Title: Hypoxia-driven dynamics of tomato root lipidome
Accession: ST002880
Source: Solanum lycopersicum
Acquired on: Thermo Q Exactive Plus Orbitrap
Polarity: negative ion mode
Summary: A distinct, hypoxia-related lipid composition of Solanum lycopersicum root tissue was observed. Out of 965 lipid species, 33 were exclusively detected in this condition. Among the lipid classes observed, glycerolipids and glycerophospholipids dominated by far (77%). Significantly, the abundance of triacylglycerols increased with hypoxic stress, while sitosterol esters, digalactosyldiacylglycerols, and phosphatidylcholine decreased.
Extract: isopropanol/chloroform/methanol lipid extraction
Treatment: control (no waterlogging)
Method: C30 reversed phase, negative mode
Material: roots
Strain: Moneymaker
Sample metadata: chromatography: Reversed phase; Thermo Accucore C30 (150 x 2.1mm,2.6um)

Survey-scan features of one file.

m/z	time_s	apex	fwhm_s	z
702.5085	925	2.4e5	14	1
136.8905	925	8.9e4	33	-
951.5131	925	8.1e4	11	1
954.6595	926	4.8e5	10	1
134.8934	926	2.6e5	10	-
766.5398	926	1.3e5	10	1
736.4923	926	1.1e5	9	1
937.6111	926	9.8e4	9	-
761.5341	928	2.9e5	11	1
200.8583	928	1.2e5	10	-
582.5107	928	8.7e4	11	1
303.8986	928	6.2e4	11	-
336.8558	928	6.0e4	10	-
157.9000	928	5.4e4	33	-
913.5355	930	6.6e4	11	1
411.3846	931	4.0e5	13	1
452.4191	931	6.7e4	10	-
497.4213	931	6.5e4	10	-
867.5458	933	9.9e4	10	1
523.3557	935	9.3e4	11	1
146.9224	936	2.7e5	51	-
842.5921	936	2.4e5	12	1
601.3436	939	3.3e5	12	1
551.1989	939	2.1e5	59	-
788.5486	939	5.9e4	14	-
963.6265	942	5.1e5	10	1
113.0229	942	2.4e5	19	-
863.5659	942	7.6e4	12	1
787.5511	942	6.2e4	14	-
825.5740	943	3.9e5	10	1
587.4683	943	1.2e5	9	1
112.9975	943	9.0e4	15	-
127.0388	943	8.9e4	20	-
112.9895	943	7.5e4	105	-
715.3367	943	7.0e4	14	-
181.0862	945	8.0e4	170	-
113.9249	947	4.4e5	16	-
122.0234	948	1.5e5	186	-
180.9726	948	1.3e5	80	-
598.1914	948	1.0e5	41	1
